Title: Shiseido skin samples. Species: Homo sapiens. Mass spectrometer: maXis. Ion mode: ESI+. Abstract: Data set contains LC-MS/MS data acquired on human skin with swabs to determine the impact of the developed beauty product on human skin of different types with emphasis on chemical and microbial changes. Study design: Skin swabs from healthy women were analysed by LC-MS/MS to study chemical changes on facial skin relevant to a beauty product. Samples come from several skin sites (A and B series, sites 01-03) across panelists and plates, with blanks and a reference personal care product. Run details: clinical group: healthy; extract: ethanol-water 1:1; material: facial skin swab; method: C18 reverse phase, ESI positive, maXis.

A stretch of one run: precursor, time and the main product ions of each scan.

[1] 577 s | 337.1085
++++, above 50% of base peak: [282.227, 181.920, 109.970, 133.087, 335.166]
+++, 20-50%: [210.090]

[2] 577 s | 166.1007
++++, above 50% of base peak: [166.098]
+++, 20-50%: [107.086, 126.067]
++, 5-20%: [150.082]

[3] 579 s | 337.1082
++++, above 50% of base peak: [198.861, 184.890, 219.097, 335.194, 162.054, 277.971, 279.095]
+++, 20-50%: [272.984]

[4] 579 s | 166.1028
++++, above 50% of base peak: [166.105]
+++, 20-50%: [125.088, 124.084]

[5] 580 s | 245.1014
++++, above 50% of base peak: [245.098]
+++, 20-50%: [183.106]
++, 5-20%: [181.979, 158.967]

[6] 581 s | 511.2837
++++, above 50% of base peak: [142.939]
+++, 20-50%: [511.285]
++, 5-20%: [216.921, 509.508, 271.289, 509.283, 178.959, 161.941, 508.957, 287.178, 444.965, 254.245, 256.265, 281.290, 253.260, 255.247, 140.067, 469.397, 358.971, 389.008, 172.982, 282.280]

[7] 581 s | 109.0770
++++, above 50% of base peak: [109.080]

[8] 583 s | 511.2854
++++, above 50% of base peak: [142.939]
++, 5-20%: [511.282, 509.500, 144.943, 174.950, 117.089, 255.253, 354.795, 282.279, 243.242, 275.067, 135.115]
+, below 5%: [226.233, 216.924, 226.942, 271.278, 176.063, 283.283, 381.914, 308.903, 254.253, 143.941]

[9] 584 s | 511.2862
++++, above 50% of base peak: [142.940]
++, 5-20%: [160.954, 509.491, 511.289, 469.380, 158.968, 465.893, 278.204, 254.265, 177.111, 283.280, 509.527, 282.274, 254.246]
+, below 5%: [369.355, 490.408, 432.966, 375.999]

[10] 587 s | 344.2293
++++, above 50% of base peak: [327.204]
+++, 20-50%: [118.969, 133.085, 206.945, 283.162, 177.114, 328.197, 306.213, 327.253, 216.885, 342.263, 209.042, 239.128]
++, 5-20%: [221.246]

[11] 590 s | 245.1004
++++, above 50% of base peak: [245.099]
+++, 20-50%: [124.089, 228.123, 229.108, 176.063, 203.128]
++, 5-20%: [107.967, 228.221]

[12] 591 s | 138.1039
++++, above 50% of base peak: [138.100]
+, below 5%: [80.948]

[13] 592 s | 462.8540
++++, above 50% of base peak: [226.950, 294.945]
+++, 20-50%: [90.979, 158.991, 446.997, 404.978, 297.084, 242.848, 295.945, 324.810, 190.891, 393.203, 256.962]
++, 5-20%: [269.950, 434.255, 226.775, 125.935, 202.148]

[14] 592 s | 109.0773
++++, above 50% of base peak: [109.074]
+++, 20-50%: [100.506]

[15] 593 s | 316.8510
++++, above 50% of base peak: [315.182]
++, 5-20%: [82.944, 98.958, 250.879, 190.907, 121.989, 148.932, 294.027, 177.205, 307.996]

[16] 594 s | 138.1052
++++, above 50% of base peak: [138.102]
+++, 20-50%: [121.075]
++, 5-20%: [110.096, 111.090, 121.099, 122.093]

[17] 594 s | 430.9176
++++, above 50% of base peak: [226.954]
+++, 20-50%: [429.327, 158.965, 429.256, 208.232]
++, 5-20%: [162.050, 133.088, 413.226, 184.889, 294.973, 429.290, 372.904, 362.924, 418.955]

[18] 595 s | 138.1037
++++, above 50% of base peak: [138.105]
++, 5-20%: [111.092]

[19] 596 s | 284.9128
++++, above 50% of base peak: [216.927]
+++, 20-50%: [80.945, 113.067, 95.086, 158.977, 218.919]
++, 5-20%: [211.089, 239.148, 283.168, 90.979, 283.280, 177.113, 196.096, 266.210]

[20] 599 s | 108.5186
++++, above 50% of base peak: [98.015, 87.005, 89.961, 88.023]
+++, 20-50%: [96.008, 89.005, 99.015, 100.955, 86.942]
++, 5-20%: [106.017, 90.946, 100.037]

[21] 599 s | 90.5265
++++, above 50% of base peak: [88.023]
++, 5-20%: [79.016]
